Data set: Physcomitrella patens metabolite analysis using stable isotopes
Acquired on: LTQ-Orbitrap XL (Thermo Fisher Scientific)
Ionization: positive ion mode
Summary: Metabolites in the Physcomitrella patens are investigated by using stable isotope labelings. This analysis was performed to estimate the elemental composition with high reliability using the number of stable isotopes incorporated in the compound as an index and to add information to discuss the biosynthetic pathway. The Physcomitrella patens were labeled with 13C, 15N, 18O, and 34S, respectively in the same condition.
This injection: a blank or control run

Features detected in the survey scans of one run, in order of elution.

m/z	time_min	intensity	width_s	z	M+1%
305.899	0.20	4.6e3	14	-	-
158.959	0.24	1.1e4	10	-	-
154.122	0.24	5.9e3	10	-	-
578.769	0.24	4.6e3	12	-	-
174.993	0.24	3.8e3	17	-	-
260.186	0.24	3.5e3	36	-	-
272.186	0.24	3.4e3	31	-	-
139.988	0.24	3.1e3	26	-	-
212.964	0.28	3.4e3	24	-	-
578.736	0.32	6.1e3	12	-	-
197.108	0.32	3.1e3	19	-	-
250.209	0.36	3.7e3	12	-	-
228.986	0.44	5.9e3	31	-	-
578.853	0.44	3.7e3	24	-	-
578.786	0.44	3.7e3	22	-	-
578.615	0.60	4.3e3	26	-	-
338.885	0.60	3.3e3	29	-	-
578.576	0.64	3.5e3	17	-	-
578.532	0.64	3.2e3	15	-	-
288.892	0.68	3.9e3	48	-	-
305.894	0.76	7.5e3	43	-	-
109.022	0.76	4.3e3	48	-	-
243.038	0.76	3.5e3	36	-	-
174.993	0.80	3.3e3	77	-	-
182.980	0.84	6.8e3	34	-	-
182.993	0.84	4.9e3	111	-	-
303.921	0.84	3.2e3	38	-	-
202.011	0.88	6.9e3	24	-	-
198.120	0.88	6.3e3	14	-	-
189.959	0.92	4.5e3	70	-	-
228.986	0.96	6.6e3	19	-	-
289.043	0.96	3.6e3	17	-	-
445.120	0.96	3.5e3	41	-	-
127.506	0.96	3.4e3	38	-	-
305.895	1.00	6.3e3	51	-	-
267.981	1.00	3.9e3	72	-	-
184.933	1.00	3.9e3	72	-	-
281.988	1.00	3.3e3	22	-	-
578.137	1.04	6.3e3	22	-	-
186.960	1.04	5.2e3	36	-	-
